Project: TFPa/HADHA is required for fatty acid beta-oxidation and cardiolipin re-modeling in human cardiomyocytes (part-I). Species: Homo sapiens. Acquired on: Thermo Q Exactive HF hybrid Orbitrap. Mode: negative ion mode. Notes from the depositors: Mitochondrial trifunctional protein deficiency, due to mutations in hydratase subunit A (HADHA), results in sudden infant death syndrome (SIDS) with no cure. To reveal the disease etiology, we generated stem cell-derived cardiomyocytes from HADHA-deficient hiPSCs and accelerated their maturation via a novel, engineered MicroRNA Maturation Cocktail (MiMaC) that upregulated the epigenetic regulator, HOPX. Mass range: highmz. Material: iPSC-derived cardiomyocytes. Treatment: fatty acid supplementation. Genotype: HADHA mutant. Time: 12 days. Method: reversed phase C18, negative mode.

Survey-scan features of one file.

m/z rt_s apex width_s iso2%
1889.283 350 2.2e4 1 -
1282.067 350 4.7e4 3 -
1432.078 351 6.0e4 3 -
1332.084 351 6.9e4 3 59
1266.070 351 3.1e4 3 -
1598.232 351 2.6e4 3 -
1284.077 351 4.2e4 6 -
1509.113 351 3.2e4 2 -
1538.130 352 1.4e5 2 -
1542.087 352 1.4e5 5 -
1550.196 352 1.3e5 3 -
1474.159 352 1.2e5 5 48
1453.298 352 1.2e5 3 -
1549.163 352 1.2e5 5 -
1278.069 352 1.1e5 3 -
1453.255 352 1.0e5 2 -
1511.155 352 1.0e5 1 -
1498.128 352 9.9e4 2 -
1452.868 352 9.4e4 2 -
1540.094 352 9.4e4 4 -
1347.067 352 9.3e4 2 -
1440.081 352 8.9e4 3 -
1576.207 352 7.5e4 2 -
1601.069 352 7.4e4 1 -
1882.311 352 6.8e4 2 -
1469.119 352 6.7e4 6 -
1552.203 352 6.4e4 3 -
1349.076 352 5.5e4 3 -
1596.137 352 4.8e4 3 -
1592.127 352 4.6e4 2 -
1321.896 352 4.2e4 4 -
1536.126 352 3.5e4 2 -
1276.886 352 3.3e4 5 -
1419.108 352 3.2e4 2 -
1288.057 352 3.0e4 2 -
1278.818 352 2.9e4 4 -
1571.126 352 8.0e4 4 -
1503.326 352 1.9e5 3 -
1500.975 352 5.0e4 3 -
1389.965 352 3.4e4 3 -
